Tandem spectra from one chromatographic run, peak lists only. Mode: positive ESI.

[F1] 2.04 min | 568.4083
510.3553 (100), 568.4079 (15), 184.0731 (11), 492.3441 (7)

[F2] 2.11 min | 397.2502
231.0779 (100), 287.1418 (98), 380.2872 (88), 397.2506 (85), 175.0149 (83), 288.2396 (41), 352.3218 (39), 270.2319 (29), 335.2995 (14), 119.0870 (13), 362.2794 (13), 246.2336 (10), 204.1838 (9), 203.1809 (8)

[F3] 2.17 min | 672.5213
672.5293 (100), 459.2822 (15), 489.3533 (12), 613.3542 (11), 133.0879 (3), 177.1142 (3), 552.4323 (2), 89.0606 (2), 282.3143 (1), 655.5208 (1), 394.3037 (1), 547.0320 (1), 655.4954 (1), 184.0735 (1)

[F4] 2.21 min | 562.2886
502.2596 (100), 441.2072 (92), 503.2518 (11), 501.1575 (6), 459.2260 (6), 284.2973 (6)

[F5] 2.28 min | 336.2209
295.1956 (100), 336.2167 (14), 319.1541 (8), 163.1083 (6), 319.2675 (5)

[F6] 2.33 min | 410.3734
410.3705 (100), 59.0632 (15), 155.1194 (13), 132.1403 (6), 393.3418 (6), 350.1854 (5), 172.1479 (4), 369.2586 (4), 347.1927 (3), 102.1307 (3), 132.1280 (2), 294.9387 (2), 369.2071 (1), 369.2701 (1)

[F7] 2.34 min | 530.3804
530.3793 (100), 471.3020 (22), 471.3231 (6), 104.1043 (3), 242.2793 (3), 341.3128 (3), 487.2908 (2), 161.0144 (2)

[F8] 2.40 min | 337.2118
337.2156 (100), 59.0635 (95), 310.3027 (6)

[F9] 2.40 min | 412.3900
412.3874 (100), 376.3171 (36), 59.0633 (20), 395.3567 (5), 377.3366 (3), 327.2305 (3), 395.3222 (3), 88.1102 (2), 371.2367 (2), 324.3212 (2), 100.1068 (2)

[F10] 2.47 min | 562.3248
562.3268 (100), 503.2546 (19), 284.3337 (5), 504.3105 (4), 104.1052 (2), 307.2632 (2), 545.3442 (2), 284.2980 (2), 502.2761 (2), 301.1477 (1), 284.2248 (1), 501.2154 (1), 447.2242 (1), 162.9435 (1)

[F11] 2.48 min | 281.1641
151.0288 (100), 150.0271 (71), 149.0241 (49), 281.1676 (19), 207.0942 (15), 206.0896 (7), 205.0848 (4), 121.0293 (4)

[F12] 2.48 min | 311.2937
162.1272 (100), 311.2912 (72), 282.2803 (31), 294.1917 (27), 276.2032 (27), 221.1185 (25), 294.2144 (18), 195.1793 (16), 270.2743 (12), 95.0866 (11), 83.0869 (10), 294.1727 (10), 293.2874 (10), 123.1182 (7)

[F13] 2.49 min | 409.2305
327.2262 (100), 409.2353 (81), 391.3580 (19), 392.3035 (15), 252.0474 (12), 392.3443 (12), 321.1992 (11), 149.0239 (9), 308.2364 (8), 373.3004 (7), 327.2503 (6), 195.1093 (5), 392.3695 (5), 167.0302 (5)

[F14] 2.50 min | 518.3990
381.2996 (100), 483.3714 (88), 159.0650 (59), 441.3191 (49), 245.1423 (21), 501.3651 (16), 227.1280 (15), 501.3412 (14), 313.2680 (10), 459.3143 (8), 307.2568 (7), 458.3431 (7), 171.1003 (6), 265.2440 (6)

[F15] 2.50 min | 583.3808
219.1741 (100), 301.1354 (13), 525.4053 (10), 482.3343 (8), 525.3669 (8), 479.2187 (7), 525.3818 (7), 203.1387 (5), 566.3403 (4)

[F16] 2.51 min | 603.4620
603.4657 (100), 321.2094 (96), 542.2228 (9), 483.1778 (6), 395.1731 (4), 567.3359 (4)

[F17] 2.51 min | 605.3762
605.3815 (100), 327.2264 (93), 301.1403 (47), 561.2412 (14), 544.2014 (10)

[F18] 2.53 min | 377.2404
377.2414 (100), 256.9656 (36), 336.1891 (13), 217.0516 (6), 261.0468 (4), 279.0562 (4), 230.2476 (2), 229.1075 (2), 359.3560 (2)

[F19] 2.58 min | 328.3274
310.3106 (100), 59.0634 (24), 311.2941 (20), 270.2763 (7), 292.2977 (7), 311.1686 (4)

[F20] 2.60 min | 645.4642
645.4687 (100), 636.9487 (11), 133.0856 (6), 547.3533 (6), 547.4014 (4), 460.2881 (4), 376.3068 (3), 601.1602 (2), 601.2432 (2), 547.3740 (2), 219.1280 (1)

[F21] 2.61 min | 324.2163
324.2192 (100), 279.1591 (52), 149.0218 (46), 205.0880 (27), 307.2810 (12), 289.1833 (12), 279.0987 (7), 282.1888 (5), 262.9783 (5), 307.2573 (3), 95.0921 (2), 85.0651 (2), 181.0534 (2), 307.1798 (2)

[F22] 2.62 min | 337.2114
59.0624 (100), 337.2137 (61), 279.0970 (6), 320.2972 (4)

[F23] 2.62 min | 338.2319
59.0617 (100), 60.0844 (23), 321.2823 (18), 149.0207 (14), 60.0666 (11), 320.2926 (9), 303.2795 (9), 321.2292 (7), 296.1895 (7), 279.1514 (6), 60.0581 (4), 279.0889 (4)

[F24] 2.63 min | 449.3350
449.3366 (100), 59.0624 (22), 348.2423 (11), 414.3102 (10), 97.0684 (4), 431.3019 (3), 391.0967 (2), 340.2738 (2), 150.9938 (1), 432.2661 (1), 283.0240 (1), 87.0803 (1)

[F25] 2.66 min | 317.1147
317.1173 (100), 256.9652 (17), 257.2711 (10), 300.2675 (8), 276.2797 (4), 98.9820 (3), 149.0602 (2), 256.2689 (2), 240.1281 (2), 59.0623 (2), 299.2606 (2), 146.0854 (2), 88.1078 (1), 135.0751 (1)

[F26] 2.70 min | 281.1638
151.0277 (100), 150.0260 (81), 149.0226 (52), 281.1651 (26), 207.0910 (19), 206.0882 (9), 205.0812 (5), 122.0314 (4), 121.0290 (4)

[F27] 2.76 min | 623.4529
623.4461 (100), 614.9387 (15), 504.2703 (9), 525.3823 (8), 527.2348 (8), 482.3496 (7), 261.1270 (6), 564.2877 (6), 563.2729 (5), 563.2219 (4), 561.2618 (4), 606.4216 (4), 482.3731 (4), 328.0808 (4)

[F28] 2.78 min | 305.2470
305.2443 (100), 175.1144 (17), 135.0827 (17), 147.0770 (12), 161.0939 (11), 64.9779 (8), 149.0954 (7), 133.0623 (7), 151.0790 (7), 113.0606 (6), 130.0485 (6), 71.0871 (6), 95.0525 (6), 98.9753 (5)

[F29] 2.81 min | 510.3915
449.2397 (100), 184.0722 (68), 104.1057 (41), 167.9788 (16), 492.3336 (14), 125.0007 (9), 356.3885 (7), 493.4055 (6), 492.3805 (6), 166.0600 (6)

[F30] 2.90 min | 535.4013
257.3029 (100), 256.3003 (93)

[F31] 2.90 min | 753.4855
744.9685 (100), 753.4825 (92), 681.9091 (8), 745.4887 (7), 633.2836 (7), 256.2980 (5), 715.3776 (5), 291.2526 (5), 652.2396 (5)

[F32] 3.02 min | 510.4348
510.4359 (100), 493.4088 (40), 184.0738 (34), 256.2983 (13), 449.2424 (12), 492.3518 (7), 88.1130 (6), 133.0859 (5), 299.3018 (5), 104.1097 (4), 177.1141 (3), 327.2863 (3), 475.4315 (3), 493.3423 (2)

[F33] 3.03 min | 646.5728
256.2999 (100), 646.5734 (33), 637.8813 (7)

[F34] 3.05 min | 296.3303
149.0230 (100), 296.3315 (30), 205.0857 (18), 279.1599 (18)

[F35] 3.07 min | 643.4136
634.9041 (100), 643.4199 (93), 635.4059 (10), 256.2990 (7), 389.1606 (5), 571.8220 (4), 571.8513 (4), 291.2310 (4)

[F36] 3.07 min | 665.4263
665.4311 (100), 656.9191 (73), 291.2326 (6), 605.1824 (4), 593.8771 (4), 657.4232 (4), 593.8410 (3)

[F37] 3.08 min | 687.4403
687.4463 (100), 678.9288 (79), 679.4229 (6), 247.2062 (5), 291.2351 (5), 615.8754 (4), 615.8516 (4)

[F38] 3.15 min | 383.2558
383.2564 (100), 323.2249 (54), 301.1425 (52), 309.2143 (9), 324.2249 (6), 366.3430 (5), 365.3247 (4), 270.1635 (3), 341.2307 (3), 109.1011 (2), 366.3661 (2), 366.2808 (2)

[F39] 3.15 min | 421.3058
421.2997 (100), 59.0631 (42), 326.0370 (8), 361.3141 (7), 403.2759 (5), 383.2411 (4), 149.0621 (4), 361.1491 (3), 339.1980 (3), 172.1424 (3), 363.3237 (2), 326.0561 (2), 257.0100 (2), 179.1055 (2)

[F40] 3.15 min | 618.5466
256.2973 (100), 618.5469 (26), 477.3902 (11), 390.2798 (9), 339.2882 (9), 558.3600 (6), 600.4156 (5)

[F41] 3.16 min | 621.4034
621.3962 (100), 612.8861 (73), 549.8186 (17), 342.3673 (11), 291.2310 (9), 343.3749 (8), 352.3187 (7), 558.3583 (7), 256.3034 (6), 541.2994 (4), 525.2506 (4), 121.0629 (4), 613.3807 (3)

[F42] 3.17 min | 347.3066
329.2931 (100), 327.3031 (33), 306.2816 (26), 255.2572 (12), 255.2708 (12), 254.2506 (8), 98.9839 (6), 273.2783 (6), 151.1510 (6), 255.1151 (6), 59.0632 (6), 57.0723 (6), 123.1156 (6), 86.1092 (5)

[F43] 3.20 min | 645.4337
301.1408 (100), 645.4285 (14), 367.2855 (11)

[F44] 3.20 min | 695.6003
351.3077 (100), 695.6049 (44), 580.5384 (14), 350.3011 (4)

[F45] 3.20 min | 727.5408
667.5201 (100), 443.2668 (16), 309.2108 (14), 727.5386 (11), 383.2489 (6)

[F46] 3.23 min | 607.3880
301.1416 (100), 607.3969 (92), 329.2438 (67), 323.2272 (35), 547.2579 (10), 311.3522 (6), 547.2750 (5), 329.1608 (4), 329.3639 (4)

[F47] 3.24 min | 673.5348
329.2419 (100), 673.5342 (78), 367.2822 (15), 389.2631 (6)

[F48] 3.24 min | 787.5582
787.5587 (100), 443.2693 (73), 727.5420 (35), 309.2105 (20), 383.2433 (6), 653.5118 (6), 401.2592 (5), 635.4805 (4), 653.4910 (3), 667.5065 (3)

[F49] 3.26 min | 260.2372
260.2373 (100), 98.9758 (54), 158.9959 (21), 140.0011 (19), 159.0323 (17), 200.0609 (7), 133.0895 (7), 219.0514 (6), 147.1041 (5), 146.0958 (5), 200.0247 (5), 160.1107 (4), 225.1802 (3), 119.0715 (2)

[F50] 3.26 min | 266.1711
266.1693 (100), 150.0292 (19), 249.2093 (14), 149.0219 (9), 224.1085 (9), 231.1197 (7), 224.1176 (4), 150.0190 (4), 140.0822 (2), 97.0631 (2)

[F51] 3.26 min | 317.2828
163.1107 (100), 135.0800 (26), 317.2842 (20), 107.0486 (16)

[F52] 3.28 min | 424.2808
323.2248 (100), 424.2846 (86), 237.1488 (36), 140.1433 (18), 266.1471 (13), 407.3283 (12), 383.2397 (10), 270.3114 (8), 58.0674 (7), 324.2304 (6), 96.9910 (6), 310.1446 (6), 222.1161 (6), 239.1462 (5)

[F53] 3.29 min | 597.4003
219.1742 (100), 270.3148 (80), 580.3671 (26), 271.3212 (20), 328.3275 (19), 496.1913 (13), 301.1366 (12), 319.1104 (12), 544.4691 (6), 537.2238 (6), 556.1320 (4), 539.4664 (4)

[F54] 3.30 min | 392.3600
149.0232 (100), 392.3577 (45), 150.0269 (43), 322.3110 (21), 351.3123 (14), 59.0627 (14), 280.1617 (10), 167.0309 (9), 279.1554 (9), 168.0393 (6), 234.2101 (5), 375.3195 (5)

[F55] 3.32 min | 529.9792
529.9800 (100), 256.2630 (19), 473.9210 (17), 140.1435 (9), 417.2859 (3), 417.3152 (2), 58.0670 (2), 417.8622 (2)

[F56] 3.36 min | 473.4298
473.4280 (100), 88.1129 (75), 413.2607 (54), 59.0642 (47), 353.2384 (31), 301.1495 (24), 417.2450 (19), 111.0935 (10), 301.1364 (9), 413.0156 (9), 405.2787 (7), 361.1897 (7), 358.2210 (7), 355.1874 (7)

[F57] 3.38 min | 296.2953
149.0229 (100), 296.2936 (19), 205.0852 (18), 279.1594 (17)

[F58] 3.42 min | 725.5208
725.5260 (100), 665.5475 (12), 717.0159 (8), 382.2661 (7), 447.2991 (7), 363.3214 (7), 270.3197 (7), 627.5359 (6), 335.1265 (4), 413.2835 (3), 413.2674 (3), 341.3431 (2), 382.2481 (2), 447.3515 (2)

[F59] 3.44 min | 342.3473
301.1393 (100), 284.2953 (35), 59.0624 (17), 324.3239 (8), 324.3613 (7), 282.3159 (5), 325.3138 (4)

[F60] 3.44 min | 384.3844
384.3898 (100), 367.3532 (52), 366.3700 (47), 302.1474 (32), 367.3705 (24), 331.3347 (14), 366.3193 (9), 349.3412 (8), 111.1207 (7), 352.3504 (6), 123.1171 (6), 109.1055 (5), 137.1308 (4), 326.3400 (4)

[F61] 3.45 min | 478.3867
88.1129 (100), 167.9910 (16), 443.3379 (9), 460.2319 (7), 418.1741 (4), 395.1891 (4)

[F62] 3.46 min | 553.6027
270.3159 (100), 553.6074 (19)

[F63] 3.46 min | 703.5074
703.5101 (100), 694.9812 (16), 312.3705 (15), 420.3416 (7), 184.0793 (5), 313.3821 (5), 313.3609 (3)

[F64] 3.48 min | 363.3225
363.3232 (100), 149.0230 (38), 251.1973 (31), 209.1511 (12), 247.1335 (8), 328.2916 (5), 57.0726 (3), 251.0487 (3), 302.9926 (2), 265.1523 (2), 242.9488 (2)

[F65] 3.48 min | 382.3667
354.3728 (100), 324.3272 (48), 322.2414 (41), 365.3503 (16), 102.1267 (10), 364.3576 (8), 333.2735 (8), 308.2963 (7), 98.9762 (6), 103.1322 (6), 365.2573 (6), 183.1699 (5), 364.3122 (5), 243.1737 (5)

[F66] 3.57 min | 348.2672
348.2661 (100), 313.2755 (19), 331.2809 (13), 176.9874 (9), 113.0583 (8), 98.9841 (8), 346.2462 (7), 331.3175 (7), 330.9968 (6), 313.1644 (5), 331.2182 (4), 252.9982 (3), 307.2820 (2), 69.0422 (2)

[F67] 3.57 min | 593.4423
593.4407 (100), 284.2951 (52), 584.9293 (24), 310.3093 (20), 296.3293 (13), 133.0858 (4), 177.1112 (4), 89.0603 (4), 221.1405 (2), 450.2719 (2)

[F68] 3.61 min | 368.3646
368.3612 (100), 59.0624 (95), 310.3105 (16), 88.1119 (8), 350.3722 (6)

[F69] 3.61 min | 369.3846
310.3108 (100), 59.0629 (52), 324.3230 (24), 311.3109 (18), 293.2878 (11), 352.3301 (8), 301.1453 (6), 88.1136 (5)

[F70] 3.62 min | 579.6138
301.1401 (100), 270.3152 (32), 282.3120 (7), 296.3341 (5)

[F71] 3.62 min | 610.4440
301.1402 (100), 610.4454 (22), 298.3445 (10), 312.3627 (8), 313.3640 (7), 355.0726 (6), 332.2877 (6), 300.3117 (5), 311.2812 (5)

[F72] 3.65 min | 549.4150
549.4174 (100), 540.9016 (31), 270.3200 (22), 271.3137 (17), 133.0849 (6), 89.0618 (6), 377.1150 (5), 177.1116 (5), 489.2614 (5), 243.1574 (3), 221.1304 (2), 317.0995 (2), 385.3771 (2), 221.1436 (2)

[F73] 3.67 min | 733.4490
733.4475 (100), 698.4146 (87), 716.4076 (81), 191.1411 (46), 716.4515 (46), 660.3694 (34), 548.2371 (27), 184.0799 (23), 207.1362 (21), 716.4335 (20), 673.7859 (20), 660.3437 (15), 343.1423 (7), 135.0835 (7)

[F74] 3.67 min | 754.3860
754.3795 (100), 457.2858 (80), 298.3458 (71), 401.2198 (21), 401.2363 (10), 458.2932 (7), 297.3325 (6), 296.3273 (6), 298.3066 (6)

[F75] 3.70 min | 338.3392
338.3427 (100), 59.0631 (54), 60.0831 (14), 60.0658 (8), 280.0962 (6), 237.1299 (4), 279.1626 (4), 320.2950 (4), 280.1795 (3), 279.0940 (3), 320.3366 (3), 268.2952 (3), 255.1482 (3), 205.0886 (3)

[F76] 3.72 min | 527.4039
527.4022 (100), 518.8893 (36), 133.0856 (6), 177.1127 (5), 89.0611 (5), 385.3700 (4), 384.2412 (3), 71.0624 (3), 503.3120 (2), 265.1638 (2), 392.7474 (2)

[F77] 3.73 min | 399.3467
338.9676 (100), 317.1175 (77), 175.0152 (70), 88.1120 (69), 298.3138 (50), 299.1649 (42), 298.3479 (31), 102.1268 (29), 381.3181 (26), 312.3218 (20), 382.3396 (20), 381.3444 (17), 298.3020 (17), 339.1771 (16)

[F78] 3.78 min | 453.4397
453.4400 (100), 59.0626 (15), 413.2804 (8), 366.3362 (6), 436.3824 (6), 352.3622 (5), 436.4272 (4), 239.1393 (3), 435.4238 (3), 98.9803 (3), 333.1294 (2), 59.0715 (2), 88.1096 (2), 62.9861 (1)

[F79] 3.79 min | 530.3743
530.3746 (100), 474.4236 (26), 58.0706 (13), 473.9216 (11), 140.1412 (10), 74.0972 (9), 141.1483 (5), 121.1021 (2), 473.8972 (2), 473.9433 (2), 369.2610 (2), 88.1156 (2)

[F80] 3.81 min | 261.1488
98.9753 (100), 141.0032 (45), 139.9989 (40), 226.1601 (27), 99.9813 (27), 158.9963 (20), 188.1343 (18), 160.0020 (11), 160.0404 (6), 159.0296 (6)

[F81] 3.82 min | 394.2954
59.0630 (100), 394.2978 (73), 151.0266 (27), 150.0265 (27), 377.2665 (24), 149.0242 (16), 152.0307 (10), 282.1753 (6), 195.1239 (6), 71.0889 (4)

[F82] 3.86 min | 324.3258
324.3234 (100), 149.0206 (9), 279.1604 (9), 100.0771 (2), 205.0841 (1), 306.3135 (1), 223.1146 (1), 282.3141 (1), 268.2931 (1), 181.0582 (1), 289.1737 (1), 307.2296 (1), 205.0964 (1), 242.2491 (1)

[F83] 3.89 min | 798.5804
391.2831 (100), 149.0228 (18), 798.5836 (14), 279.1555 (9), 167.0323 (7), 261.1471 (5)

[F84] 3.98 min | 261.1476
98.9757 (100), 159.9946 (45), 140.0007 (40), 160.0396 (37), 201.0636 (36), 141.0037 (36), 201.0296 (32), 135.0814 (26), 159.0376 (16), 158.9977 (12), 99.9765 (10), 155.0676 (4)

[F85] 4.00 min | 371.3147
371.3183 (100), 129.0539 (63), 259.1923 (24), 147.0646 (19), 354.3467 (17), 101.0585 (15), 111.0431 (14), 353.3917 (14), 241.1810 (13), 353.4156 (8), 285.3322 (7), 284.3315 (7), 59.0628 (6), 311.0396 (6)

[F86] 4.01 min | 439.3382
439.3381 (100), 285.3375 (24), 284.3377 (23), 398.2883 (20), 133.0920 (10), 421.3673 (10), 333.3051 (7), 317.0601 (7), 422.3631 (6), 351.3281 (5), 140.1541 (4), 243.2386 (4), 235.0581 (4), 421.2775 (4)

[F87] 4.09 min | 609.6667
284.3309 (100), 326.3418 (31), 609.6652 (27), 285.3349 (6)

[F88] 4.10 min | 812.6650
812.6678 (100), 284.3313 (63), 627.5336 (4), 529.3536 (3)

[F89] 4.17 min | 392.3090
149.0233 (100), 150.0268 (50), 167.0335 (13), 280.1631 (8), 168.0372 (6), 279.1590 (5)

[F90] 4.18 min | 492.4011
102.1281 (100), 492.4054 (85), 475.2943 (8), 284.3282 (8), 391.2827 (6), 363.1668 (6)

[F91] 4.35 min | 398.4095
398.4084 (100), 340.3571 (45), 381.3732 (36), 380.3855 (22), 59.0637 (19), 338.3474 (10), 363.3694 (9), 338.9611 (5), 256.2627 (5), 380.3547 (5), 335.3271 (4), 254.2817 (4), 339.3467 (4), 338.3380 (4)

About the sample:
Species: Mus musculus
Time: 24 weeks of age
Treatment: high-fat diet
Strain: C57BL/6
Material: dorsal root ganglia
Project: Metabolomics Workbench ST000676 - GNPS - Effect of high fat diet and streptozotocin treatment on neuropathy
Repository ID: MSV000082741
